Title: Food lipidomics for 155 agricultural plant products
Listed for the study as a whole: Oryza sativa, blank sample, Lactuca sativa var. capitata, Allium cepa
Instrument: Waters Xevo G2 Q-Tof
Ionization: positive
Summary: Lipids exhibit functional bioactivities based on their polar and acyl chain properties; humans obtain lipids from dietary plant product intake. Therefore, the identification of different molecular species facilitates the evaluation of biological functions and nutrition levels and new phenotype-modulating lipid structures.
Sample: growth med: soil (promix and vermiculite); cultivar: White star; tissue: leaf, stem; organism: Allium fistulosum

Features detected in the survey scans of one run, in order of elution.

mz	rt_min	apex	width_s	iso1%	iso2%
203.0532	0.23	5.1e3	2	-	-
381.0779	0.23	3.2e3	4	-	-
219.0267	0.24	4.1e3	4	-	-
395.0712	0.24	4.0e3	5	22	-
348.9808	0.25	4.6e3	5	14	-
425.1565	0.25	3.3e3	5	-	-
352.0941	0.25	3.2e3	4	24	-
382.1048	0.25	2.0e3	4	-	-
145.0499	0.25	1.8e3	5	-	-
195.0653	0.25	1.8e3	7	-	-
118.0872	0.26	4.1e3	4	-	-
156.0435	0.26	3.6e3	3	-	-
541.0063	0.27	5.7e3	3	-	-
538.9992	0.27	5.2e3	5	-	-
409.1633	0.27	4.6e3	4	-	-
390.9929	0.27	2.7e3	3	-	-
233.0073	0.27	2.6e3	3	-	-
572.9866	0.27	2.5e3	3	-	-
306.9894	0.27	2.2e3	3	-	-
288.9811	0.27	1.9e3	3	-	-
207.1384	0.27	1.9e3	6	-	-
216.9765	0.27	1.8e3	4	-	-
537.0116	0.28	7.4e3	5	-	-
534.9995	0.28	5.7e3	3	26	-
394.9866	0.28	5.4e3	4	14	29
264.9796	0.28	4.1e3	4	-	-
351.0132	0.28	2.8e3	4	-	-
321.9599	0.28	2.1e3	4	-	-
259.0188	0.28	2.0e3	3	-	-
127.0396	0.28	1.7e3	5	-	-
374.9968	0.29	1.4e4	5	11	31
210.9916	0.29	3.2e3	5	-	-
423.0008	0.29	2.0e3	4	-	-
377.0062	0.30	5.4e3	6	-	-
411.0259	0.30	3.1e3	6	-	-
313.0563	0.30	3.0e3	4	-	-
344.1463	0.30	2.6e3	3	-	-
115.0757	0.30	2.1e3	5	-	-
535.0428	0.30	1.8e3	4	-	-
413.0381	0.31	3.6e3	6	-	-
